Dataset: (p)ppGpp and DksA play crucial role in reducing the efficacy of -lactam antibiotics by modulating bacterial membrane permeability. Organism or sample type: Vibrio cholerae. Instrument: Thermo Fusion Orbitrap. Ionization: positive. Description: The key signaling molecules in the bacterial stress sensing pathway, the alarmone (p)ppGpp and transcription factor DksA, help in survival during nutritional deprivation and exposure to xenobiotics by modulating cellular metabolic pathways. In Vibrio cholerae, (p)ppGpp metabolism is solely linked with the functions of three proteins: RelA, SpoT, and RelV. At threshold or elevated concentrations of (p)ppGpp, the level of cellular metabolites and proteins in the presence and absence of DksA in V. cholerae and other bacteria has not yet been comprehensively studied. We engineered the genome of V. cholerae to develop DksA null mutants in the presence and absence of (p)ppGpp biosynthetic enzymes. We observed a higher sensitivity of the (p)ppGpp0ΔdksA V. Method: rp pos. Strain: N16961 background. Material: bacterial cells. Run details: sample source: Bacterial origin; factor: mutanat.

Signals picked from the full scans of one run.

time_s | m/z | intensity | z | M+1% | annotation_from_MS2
605 | 219.1744 | 5.0e4 | - | - |
607 | 300.3261 | 1.1e5 | - | - |
607 | 337.2350 | 1.0e5 | - | - |
607 | 291.1944 | 6.4e4 | - | - |
607 | 163.1118 | 6.3e4 | - | - |
607 | 237.1851 | 5.7e4 | - | - |
609 | 286.3105 | 3.3e6 | 1 | 19 |
609 | 200.2009 | 5.9e5 | - | - |
609 | 284.3312 | 1.6e5 | 1 | 21 | C19H42N+
609 | 634.4442 | 1.4e5 | 1 | 42 | PE 28:1, C33H64NO8P [M+H]+
609 | 596.5977 | 1.0e5 | 1 | 36 |
609 | 269.2112 | 8.3e4 | - | - |
609 | 281.1722 | 4.4e4 | - | - |
611 | 242.2842 | 3.5e5 | - | - | C16H36N+
611 | 550.4466 | 2.7e5 | - | - | C33H60NO5+
611 | 549.4877 | 2.0e5 | - | - | C35H66O5 [M+H-H2O]+
611 | 298.2741 | 1.9e5 | - | - |
611 | 378.7462 | 1.5e5 | - | - |
611 | 468.2721 | 1.4e5 | - | - |
611 | 298.3105 | 8.6e4 | 1 | 15 |
611 | 270.3155 | 7.2e4 | - | - |
611 | 256.2999 | 5.7e4 | - | - |
611 | 191.1430 | 5.7e4 | - | - |
612 | 356.3525 | 5.3e6 | 1 | 24 |
612 | 304.2999 | 4.4e5 | 1 | 24 |
612 | 706.5017 | 3.6e5 | 1 | 40 | C37H73NO9P+
612 | 400.3786 | 3.0e5 | 1 | 30 | C24H50NO3+
612 | 267.1719 | 2.1e5 | - | - |
612 | 311.1263 | 1.1e5 | - | - |
612 | 324.2170 | 8.0e4 | - | - |
612 | 370.7575 | 6.6e4 | - | - |
612 | 402.3578 | 6.2e4 | - | - |
614 | 344.3161 | 2.5e6 | 1 | 21 |
614 | 301.1411 | 2.1e6 | 1 | 17 |
614 | 279.1592 | 1.9e6 | 1 | 18 |
614 | 149.0234 | 2.6e5 | - | - |
614 | 205.0859 | 1.8e5 | - | - |
614 | 388.3422 | 1.5e5 | 1 | 23 |
614 | 738.5281 | 6.8e4 | 1 | 42 |
614 | 163.0390 | 5.5e4 | - | - |
614 | 207.1744 | 5.2e4 | - | - |
616 | 312.3261 | 2.9e5 | 1 | 20 | C20H42NO+
616 | 344.3523 | 1.9e5 | - | - | C21H46NO2+
618 | 371.3269 | 3.5e5 | - | - | C21H43N2O3+
618 | 272.2221 | 2.5e5 | - | - |
618 | 321.1496 | 1.1e5 | - | - |
618 | 271.2268 | 8.6e4 | - | - |
618 | 343.1315 | 8.2e4 | - | - |
618 | 293.2085 | 7.5e4 | - | - |
618 | 307.2269 | 6.1e4 | - | - |
618 | 391.7541 | 5.4e4 | - | - |
621 | 271.1694 | 1.9e5 | - | - | C18H23O2+
621 | 270.2792 | 1.4e5 | - | - |
621 | 228.1959 | 5.0e4 | - | - |
623 | 718.5383 | 4.3e6 | 1 | 44 | PE 34:1, C39H76NO8P [M+H]+
623 | 426.2617 | 2.5e6 | 1 | 20 |
623 | 448.2435 | 1.8e5 | - | - |
623 | 285.2425 | 1.1e5 | 1 | 17 |
625 | 358.3681 | 2.3e7 | 1 | 23 | C22H48NO2+
625 | 690.5071 | 6.6e6 | 1 | 41 |
625 | 402.3943 | 2.1e6 | 1 | 26 |
625 | 744.5536 | 1.7e6 | 1 | 44 |
625 | 712.4887 | 4.5e5 | 1 | 43 |
625 | 680.4862 | 2.0e5 | 1 | 41 |
625 | 364.7306 | 1.8e5 | 2 | 45 |
625 | 716.5229 | 1.6e5 | 1 | 37 | PE 34:2, C39H74NO8P [M+H]+
625 | 74.0966 | 1.4e5 | - | - |
625 | 766.5357 | 1.3e5 | 1 | 47 |
625 | 551.5041 | 5.3e4 | 1 | 46 |
626 | 356.7419 | 7.7e4 | 2 | 59 |
626 | 221.1900 | 7.4e4 | - | - |
626 | 372.7168 | 6.3e4 | - | - |
626 | 612.5925 | 4.8e4 | 1 | 37 |
626 | 715.5082 | 4.5e4 | - | - |
628 | 314.3418 | 9.3e5 | 1 | 21 |
628 | 472.3633 | 2.8e5 | - | - | C26H50NO6+
628 | 315.1567 | 1.4e5 | 1 | 22 |
628 | 293.1748 | 1.4e5 | - | - |
628 | 704.4862 | 9.0e4 | 1 | 37 |
628 | 328.3574 | 8.7e4 | - | - |
630 | 205.1587 | 5.9e5 | 1 | 14 | C14H21O+
630 | 123.0805 | 1.3e5 | - | - |
630 | 312.3624 | 4.5e4 | - | - |
632 | 452.2773 | 9.2e6 | 1 | 23 | LPE 16:1, C21H42NO7P [M+H]+
632 | 384.3473 | 2.3e6 | 1 | 25 | C23H46NO3+
632 | 338.3418 | 7.3e5 | 1 | 23 | FA 22:1 amide, C22H43NO [M+H]+
632 | 474.2591 | 4.6e5 | 1 | 25 | C21H42NO7P [M+Na]+
632 | 270.3155 | 4.2e5 | - | - | C18H40N+
632 | 298.3469 | 1.5e5 | 1 | 23 | C20H44N+
632 | 245.6157 | 7.9e4 | 2 | 19 |
632 | 903.5473 | 6.1e4 | 1 | 47 |
632 | 545.4161 | 5.9e4 | 1 | 40 |
632 | 789.6687 | 5.3e4 | - | - |
632 | 281.2476 | 4.4e4 | - | - |
634 | 406.3292 | 7.1e5 | 1 | 24 |
634 | 416.3735 | 1.2e5 | 1 | 26 | C24H50NO4+
634 | 321.2399 | 5.0e4 | - | - |
634 | 429.4051 | 4.7e4 | - | - |
635 | 372.3473 | 2.3e6 | 1 | 24 |
635 | 486.3789 | 4.6e5 | - | - | C27H52NO6+
635 | 311.2581 | 3.3e5 | 1 | 19 | C19H35O3+
635 | 483.2717 | 2.6e5 | 1 | 24 | C22H43O9P [M+H]+
635 | 505.2536 | 2.0e5 | 1 | 22 | C22H43O9P [M+Na]+
635 | 465.2611 | 1.7e5 | 1 | 21 |
635 | 335.1652 | 1.3e5 | 1 | 19 |
635 | 676.4918 | 6.9e4 | - | - |
635 | 287.2006 | 5.2e4 | - | - |
635 | 447.2505 | 4.7e4 | - | - |
637 | 309.2036 | 2.9e5 | 1 | 17 |
637 | 357.1471 | 8.3e4 | 1 | 19 |
637 | 304.2483 | 7.3e4 | - | - |
637 | 287.2217 | 6.3e4 | - | - |
639 | 554.5506 | 8.1e4 | 1 | 34 |
641 | 686.4732 | 3.3e5 | 1 | 41 | C35H70NO8P [M+Na]+
641 | 284.2948 | 2.3e5 | 1 | 20 |
641 | 293.2086 | 2.2e5 | - | - |
641 | 259.2056 | 1.4e5 | - | - | C18H27O+
641 | 650.4757 | 5.5e4 | 1 | 35 |
642 | 664.4914 | 8.4e6 | 1 | 39 | PE 30:0, C35H70NO8P [M+H]+
642 | 272.2584 | 5.0e4 | - | - |
644 | 228.2322 | 7.8e4 | - | - |
644 | 359.7471 | 5.2e4 | 2 | 59 |
646 | 364.2612 | 3.1e5 | 1 | 20 |
646 | 399.3582 | 1.8e5 | - | - |
646 | 594.5821 | 1.0e5 | 1 | 46 | C38H76NO3+
646 | 321.2400 | 8.3e4 | 1 | 18 |
646 | 313.2738 | 6.0e4 | - | - |
648 | 688.4915 | 8.7e6 | 1 | 41 |
648 | 710.4728 | 3.4e5 | 1 | 41 |
648 | 351.7228 | 1.9e5 | 2 | 44 |
648 | 299.2582 | 1.2e5 | 1 | 19 |
648 | 702.5070 | 9.8e4 | 1 | 43 |
648 | 371.2582 | 7.2e4 | - | - |
648 | 438.5034 | 6.9e4 | 1 | 31 |
648 | 303.2320 | 6.2e4 | - | - |
650 | 692.5227 | 2.2e6 | 1 | 41 | PE 32:0, C37H74NO8P [M+H]+
650 | 363.7228 | 1.8e5 | 2 | 39 |
650 | 283.2632 | 1.2e5 | 1 | 22 |
650 | 355.7340 | 7.3e4 | 2 | 55 |
650 | 257.2669 | 7.1e4 | - | - |
650 | 323.2557 | 4.8e4 | - | - |
651 | 456.4413 | 8.3e5 | 1 | 29 | C28H58NO3+
653 | 463.3029 | 7.4e4 | - | - |
653 | 678.4802 | 6.2e4 | - | - |
653 | 365.7386 | 5.9e4 | 2 | 44 |
653 | 307.2270 | 5.4e4 | - | - |
653 | 458.3476 | 5.4e4 | - | - |
653 | 366.3731 | 5.3e4 | 1 | 32 |
653 | 419.2769 | 5.3e4 | - | - |
653 | 608.4289 | 4.4e4 | 1 | 39 |
655 | 454.2930 | 7.7e5 | - | - | LPE 16:0, C21H44NO7P [M+H]+
655 | 558.4367 | 1.2e5 | - | - | C31H60NO7+
655 | 590.4262 | 9.4e4 | 1 | 33 |
655 | 507.3292 | 8.8e4 | 1 | 26 |
655 | 634.4529 | 8.5e4 | 1 | 36 |
655 | 546.4001 | 8.2e4 | 1 | 31 |
655 | 502.3739 | 7.2e4 | - | - |
655 | 551.3554 | 6.7e4 | - | - |
655 | 595.3819 | 6.3e4 | 1 | 39 |
655 | 722.5047 | 6.3e4 | - | - |
655 | 639.4080 | 6.1e4 | 1 | 40 |
655 | 683.4341 | 4.9e4 | - | - |
657 | 662.4758 | 5.0e6 | 1 | 39 |
657 | 730.5379 | 8.4e5 | 1 | 44 | PE 35:2, C40H76NO8P [M+H]+
657 | 325.2349 | 7.5e5 | - | - |
657 | 684.4574 | 2.3e5 | 1 | 38 |
657 | 350.7150 | 1.1e5 | 2 | 39 |
657 | 714.5051 | 9.8e4 | - | - | C37H74NO8P [M+Na]+
657 | 261.2213 | 8.1e4 | 1 | 17 |
657 | 285.2424 | 5.4e4 | - | - |
658 | 736.5121 | 1.1e5 | 1 | 45 |
658 | 349.1809 | 8.9e4 | 1 | 19 |
658 | 371.1628 | 5.7e4 | 1 | 19 |
660 | 256.2635 | 4.1e5 | - | - |
660 | 547.4721 | 2.6e5 | 1 | 38 | C35H64O5 [M+H-H2O]+
660 | 429.3188 | 1.5e5 | 1 | 23 |
660 | 741.4677 | 1.4e5 | 1 | 41 | C38H71O10P [M+Na]+
660 | 428.3372 | 1.2e5 | - | - |
660 | 719.4862 | 1.1e5 | 1 | 43 |
660 | 310.3105 | 9.4e4 | 1 | 21 |
660 | 424.3634 | 9.0e4 | 1 | 20 |
660 | 578.5226 | 7.9e4 | 1 | 25 |
660 | 451.3632 | 7.4e4 | - | - |
660 | 712.5123 | 5.9e4 | 1 | 37 |
660 | 450.3191 | 4.5e4 | - | - |
662 | 480.3087 | 1.2e6 | 1 | 25 | LPE 18:1, C23H46NO7P [M+H]+
662 | 512.4159 | 2.1e5 | 1 | 27 | C26H58NO8+
662 | 556.4420 | 1.7e5 | 1 | 32 |
662 | 496.3399 | 1.6e5 | 1 | 24 |
662 | 468.3896 | 1.6e5 | 1 | 26 |
662 | 473.3451 | 1.5e5 | 1 | 25 |
662 | 517.3713 | 1.4e5 | 1 | 28 |
662 | 600.4683 | 1.3e5 | 1 | 41 |
662 | 561.3975 | 1.1e5 | 1 | 30 |
662 | 605.4237 | 1.0e5 | 1 | 29 |
662 | 644.4946 | 9.5e4 | 1 | 34 |
662 | 766.5591 | 7.5e4 | - | - |
662 | 336.3263 | 7.1e4 | - | - |
662 | 649.4501 | 6.7e4 | 1 | 37 |
662 | 495.3894 | 6.4e4 | - | - |
662 | 539.4156 | 5.2e4 | 1 | 29 |
662 | 693.4725 | 4.5e4 | 1 | 30 |
664 | 454.2931 | 1.0e7 | 1 | 23 | LPE 16:0, C21H44NO7P [M+H]+
664 | 476.2749 | 4.9e5 | - | - | LPE 16:0, C21H44NO7P [M+Na]+
666 | 523.4721 | 2.3e5 | 1 | 35 | C33H64O5 [M+H-H2O]+
666 | 381.2976 | 8.4e4 | - | - |
667 | 338.3419 | 8.5e6 | 1 | 23 | C22H44NO+
667 | 360.3238 | 9.7e5 | 1 | 25 |
667 | 537.3948 | 4.6e5 | 1 | 32 |
667 | 532.4394 | 4.0e5 | 1 | 32 |
667 | 515.4129 | 3.7e5 | 1 | 30 |
667 | 577.5192 | 1.9e5 | - | - | C37H69O4+
667 | 675.6761 | 1.9e5 | 1 | 49 | C44H87N2O2+
667 | 416.3557 | 1.4e5 | 1 | 23 |
667 | 771.5149 | 1.2e5 | 1 | 45 |
667 | 705.5259 | 1.1e5 | 1 | 17 |
667 | 717.4679 | 9.6e4 | 1 | 40 |
667 | 749.5327 | 8.6e4 | 1 | 44 |
667 | 715.4519 | 5.8e4 | 1 | 34 |
667 | 695.4859 | 5.8e4 | 1 | 38 |
669 | 284.2948 | 3.0e5 | 1 | 21 | C18H38NO+
669 | 385.2925 | 7.0e4 | - | - |
669 | 341.2662 | 7.0e4 | - | - |
673 | 480.3087 | 6.8e6 | 1 | 25 | LPE 18:1, C23H46NO7P [M+H]+
673 | 484.4725 | 1.5e6 | 1 | 31 | C30H62NO3+
673 | 502.2904 | 3.2e5 | 1 | 26 | LPE 18:1, C23H46NO7P [M+Na]+
674 | 660.4598 | 4.3e5 | 1 | 38 | PE 30:2, C35H66NO8P [M+H]+
674 | 494.5659 | 9.5e4 | 1 | 35 |
674 | 339.2506 | 7.0e4 | - | - |
676 | 636.4600 | 2.9e6 | 1 | 36 | PE 28:0, C33H66NO8P [M+H]+
676 | 704.5225 | 2.5e5 | - | - | PE 33:1, C38H74NO8P [M+H]+
676 | 485.2873 | 2.3e5 | 1 | 23 |
676 | 467.2768 | 1.8e5 | 1 | 21 |
676 | 658.4418 | 1.3e5 | 1 | 37 |
676 | 507.2693 | 1.3e5 | 1 | 22 |
676 | 337.7071 | 1.1e5 | 2 | 35 |
676 | 521.4564 | 1.1e5 | 1 | 39 |
676 | 678.4701 | 6.3e4 | 1 | 30 |
676 | 676.4927 | 5.0e4 | 1 | 35 |
680 | 409.3288 | 6.4e5 | 1 | 21 |
680 | 482.4051 | 2.8e5 | 1 | 26 | C25H56NO7+
680 | 526.4313 | 2.7e5 | 1 | 35 |
680 | 443.3343 | 2.7e5 | 1 | 24 |
680 | 487.3604 | 2.5e5 | 1 | 29 |
680 | 404.3734 | 2.1e5 | 1 | 22 | C23H50NO4+
680 | 570.4574 | 2.0e5 | 1 | 29 |
680 | 531.3867 | 1.7e5 | 1 | 31 |
680 | 438.3789 | 1.7e5 | 1 | 27 |
680 | 614.4837 | 1.5e5 | - | - |
680 | 387.3468 | 1.4e5 | 1 | 28 |
680 | 575.4128 | 1.3e5 | 1 | 32 |
680 | 399.3081 | 1.2e5 | 1 | 22 |
680 | 465.3786 | 9.9e4 | 1 | 31 |
680 | 658.5099 | 9.3e4 | 1 | 35 |
680 | 619.4392 | 8.7e4 | 1 | 35 |
680 | 394.3527 | 8.1e4 | - | - |
680 | 509.4048 | 7.8e4 | 1 | 30 |
680 | 421.3523 | 7.3e4 | 1 | 25 |
680 | 377.3261 | 6.3e4 | - | - |
680 | 732.5541 | 5.6e4 | 1 | 46 |
680 | 553.4310 | 5.6e4 | 1 | 29 |
680 | 702.5358 | 5.2e4 | 1 | 43 |
680 | 582.5818 | 5.1e4 | 1 | 41 |
680 | 496.3842 | 4.8e4 | - | - |
680 | 457.3134 | 4.6e4 | - | - |
680 | 311.1641 | 4.5e4 | - | - |
682 | 101.0962 | 1.7e5 | 1 | 7 | C6H13O+
682 | 300.2896 | 1.2e5 | - | - |
682 | 87.0806 | 1.2e5 | - | - | C5H11O+
682 | 291.1955 | 6.1e4 | - | - |
682 | 413.2873 | 5.1e4 | - | - |
683 | 612.5924 | 2.6e5 | 1 | 40 | C38H78NO4+
683 | 356.3523 | 1.7e5 | 1 | 22 | C22H46NO2+
685 | 256.2635 | 3.5e5 | - | - | Palmitamide, C16H33NO [M+H]+
685 | 706.5020 | 5.9e4 | 1 | 43 |
687 | 427.3030 | 3.1e5 | 1 | 24 |
687 | 387.3105 | 1.8e5 | - | - |
687 | 422.3477 | 1.0e5 | - | - |
687 | 405.3211 | 6.1e4 | - | - |
689 | 353.2662 | 1.5e6 | 1 | 20 |
689 | 313.2737 | 9.6e5 | 1 | 19 | C19H37O3+
689 | 331.2843 | 2.8e5 | - | - |
689 | 494.3240 | 2.5e5 | 1 | 25 |
689 | 415.2367 | 1.7e5 | - | - |
689 | 664.4803 | 1.6e5 | 1 | 16 |
689 | 511.3030 | 1.2e5 | 1 | 26 |
689 | 493.2925 | 8.8e4 | 1 | 24 |
689 | 399.2592 | 6.8e4 | - | - |
689 | 533.2849 | 6.8e4 | - | - |
689 | 732.5173 | 6.6e4 | 1 | 55 |
689 | 542.8767 | 6.1e4 | - | - |
690 | 568.5665 | 9.6e6 | 1 | 41 | C36H74NO3+
690 | 624.6289 | 8.9e5 | 1 | 43 | C40H82NO3+
690 | 259.2056 | 1.5e5 | 1 | 20 | C18H27O+
690 | 336.3261 | 6.3e4 | - | - |
690 | 625.5513 | 4.7e4 | 1 | 39 |
692 | 369.7497 | 1.2e5 | 2 | 56 |
692 | 385.7246 | 4.7e4 | 2 | 45 |
694 | 377.7385 | 5.1e5 | 2 | 44 |
694 | 735.4958 | 1.1e5 | 2 | 84 |
694 | 622.6133 | 7.2e4 | - | - |
696 | 738.5041 | 5.9e5 | 1 | 41 | C39H74NO8P [M+Na]+
696 | 339.1844 | 2.3e5 | - | - |
696 | 504.8508 | 1.7e5 | - | - |
696 | 293.1789 | 6.3e4 | - | - |
698 | 522.5973 | 1.9e5 | 1 | 43 |
698 | 228.2322 | 9.7e4 | - | - |
699 | 716.5227 | 1.1e7 | 1 | 44 | PE 34:2, C39H74NO8P [M+H]+
699 | 718.5379 | 4.3e6 | 1 | 42 | PE 34:1, C39H76NO8P [M+H]+
699 | 534.8881 | 5.2e4 | 1 | 34 |
699 | 900.6351 | 4.6e4 | 2 | 131 |
701 | 353.2663 | 3.3e7 | 1 | 20 |
701 | 331.2844 | 7.8e6 | 1 | 21 |
701 | 683.5434 | 7.1e6 | 1 | 42 |
701 | 348.3111 | 4.8e6 | 1 | 21 | MG 16:0, C19H38O4 [M+NH4]+
701 | 313.2738 | 2.6e6 | 1 | 22 | C19H37O3+
701 | 415.2368 | 2.0e6 | 1 | 21 |
701 | 515.3963 | 1.4e6 | 2 | 68 |
701 | 680.5346 | 1.1e6 | 2 | 89 |
701 | 369.2402 | 8.8e5 | 1 | 19 |
701 | 745.5136 | 5.7e5 | 1 | 41 |
701 | 744.5535 | 5.5e5 | 1 | 48 |
701 | 708.0152 | 5.2e5 | 2 | 84 |
701 | 399.2592 | 4.2e5 | 1 | 24 |
701 | 507.4075 | 2.8e5 | 2 | 77 |
701 | 431.2091 | 2.3e5 | 1 | 21 |
701 | 673.0475 | 1.8e5 | - | - |
701 | 634.4442 | 1.5e5 | 1 | 38 |
701 | 350.2580 | 1.5e5 | 2 | 44 |
701 | 730.5383 | 1.3e5 | 1 | 43 |
701 | 523.3823 | 1.2e5 | 1 | 50 |
701 | 682.0395 | 1.2e5 | - | - |
701 | 407.2749 | 1.2e5 | 1 | 22 |
701 | 282.2792 | 1.1e5 | - | - |
701 | 700.0264 | 9.1e4 | 2 | 113 |
701 | 729.5360 | 8.7e4 | - | - |
701 | 576.5067 | 8.6e4 | - | - |
701 | 239.2369 | 7.9e4 | - | - |
701 | 271.2631 | 7.1e4 | - | - |
701 | 678.5067 | 6.9e4 | 1 | 44 |
701 | 716.0011 | 6.5e4 | 1 | 64 |
701 | 439.2033 | 5.5e4 | - | - |
701 | 873.1536 | 4.7e4 | - | - |
701 | 715.4803 | 4.6e4 | - | - |
703 | 391.2843 | 5.8e5 | 1 | 26 |
703 | 413.2663 | 5.2e5 | 1 | 25 |
703 | 542.8768 | 2.6e5 | 2 | 61 |
703 | 743.5432 | 2.1e5 | - | - |
703 | 406.3293 | 5.7e4 | - | - |
703 | 353.3468 | 4.5e4 | - | - |
706 | 270.2792 | 6.0e4 | - | - |
706 | 540.4469 | 5.8e4 | 1 | 26 |
706 | 501.3762 | 5.3e4 | 1 | 29 |
706 | 556.5298 | 5.1e4 | 1 | 42 |
708 | 377.7384 | 6.8e5 | 2 | 43 |
708 | 740.5207 | 2.3e5 | 1 | 48 |
708 | 575.5033 | 2.2e5 | - | - |
708 | 769.4990 | 1.3e5 | 1 | 40 | C40H75O10P [M+Na]+
708 | 369.7496 | 1.1e5 | - | - |
708 | 87.0806 | 1.1e5 | - | - | C5H11O+
708 | 736.5024 | 8.7e4 | 2 | 94 |
708 | 457.3499 | 7.7e4 | 1 | 23 |
708 | 764.5433 | 7.0e4 | - | - |
708 | 735.4962 | 6.4e4 | 2 | 87 |
708 | 166.9849 | 5.5e4 | - | - |
708 | 496.4208 | 5.5e4 | 1 | 27 |
708 | 452.3946 | 4.5e4 | - | - |
710 | 378.7465 | 3.8e5 | 2 | 48 |
710 | 391.7540 | 7.6e4 | 2 | 51 |
710 | 363.7227 | 6.1e4 | 2 | 42 |
710 | 370.7577 | 5.6e4 | 2 | 53 |
712 | 512.5039 | 9.8e5 | 1 | 37 | C32H66NO3+
712 | 785.4634 | 5.0e4 | 1 | 53 |
719 | 162.9736 | 4.7e4 | - | - |
721 | 116.9860 | 1.3e6 | 1 | 3 |
721 | 149.0122 | 5.5e5 | 1 | 3 |
721 | 134.9966 | 5.3e5 | 1 | 2 |
721 | 84.9599 | 5.1e5 | - | - |
721 | 297.2400 | 3.8e5 | 1 | 18 |
721 | 133.0347 | 2.8e5 | 1 | 3 |
721 | 301.1686 | 1.7e5 | - | - |
721 | 101.0033 | 9.0e4 | 1 | 10 |
721 | 140.9525 | 7.9e4 | - | - |
721 | 103.9782 | 4.5e4 | - | - |
722 | 102.9704 | 1.3e5 | - | - |
722 | 162.9914 | 1.1e5 | - | - |
722 | 101.0085 | 5.7e4 | - | - |
724 | 120.9809 | 5.2e4 | - | - |
728 | 155.0295 | 1.2e5 | - | - |
729 | 127.0346 | 1.2e5 | - | - |
729 | 141.0139 | 5.4e4 | - | - |
729 | 184.0580 | 4.7e4 | - | - |
733 | 164.9845 | 6.3e4 | - | - |
749 | 153.0339 | 7.6e4 | - | - |
749 | 221.1536 | 6.8e4 | - | - | C14H21O2+
753 | 149.0026 | 4.1e5 | 1 | 4 |
753 | 118.9791 | 6.0e4 | - | - |
754 | 125.0390 | 1.8e5 | - | - |
754 | 181.0287 | 6.5e4 | - | - |
